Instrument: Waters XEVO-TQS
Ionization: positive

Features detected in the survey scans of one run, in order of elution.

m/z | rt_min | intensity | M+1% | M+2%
61.201 | 2.82 | 3.6e6 | - | -
118.934 | 2.82 | 3.3e6 | - | -
103.892 | 2.82 | 2.5e6 | - | -
507.445 | 2.84 | 3.2e6 | - | -
123.606 | 2.84 | 3.1e6 | - | -
140.823 | 2.84 | 3.0e6 | - | -
163.481 | 2.86 | 3.8e6 | - | -
144.664 | 2.86 | 3.5e6 | - | -
118.165 | 2.86 | 3.4e6 | - | -
142.295 | 2.86 | 3.1e6 | - | -
149.784 | 2.86 | 3.1e6 | - | -
133.847 | 2.86 | 3.0e6 | - | -
144.024 | 2.87 | 3.2e6 | - | -
104.020 | 2.87 | 2.8e6 | - | -
198.876 | 2.91 | 3.8e6 | - | -
141.399 | 2.91 | 3.5e6 | - | -
116.053 | 2.91 | 3.3e6 | - | -
507.957 | 2.91 | 3.1e6 | - | -
160.409 | 2.92 | 3.5e6 | - | -
149.720 | 2.94 | 3.7e6 | - | -
145.176 | 2.94 | 3.6e6 | - | -
59.345 | 2.94 | 3.5e6 | - | -
115.733 | 2.96 | 3.5e6 | - | -
226.846 | 2.96 | 3.2e6 | - | -
181.275 | 2.96 | 3.0e6 | - | -
115.925 | 2.97 | 3.7e6 | - | -
161.625 | 2.97 | 3.4e6 | - | -
159.257 | 2.97 | 3.3e6 | - | -
164.249 | 2.97 | 3.0e6 | - | -
115.861 | 2.97 | 2.7e6 | - | -
184.283 | 2.99 | 3.7e6 | - | -
118.229 | 2.99 | 3.6e6 | - | -
227.102 | 2.99 | 3.4e6 | - | -
88.019 | 2.99 | 3.2e6 | - | -
140.887 | 2.99 | 2.5e6 | - | -
98.324 | 3.01 | 3.1e6 | - | -
192.539 | 3.02 | 3.7e6 | - | -
192.603 | 3.02 | 3.7e6 | - | -
226.782 | 3.02 | 3.1e6 | - | -
199.004 | 3.02 | 3.1e6 | - | -
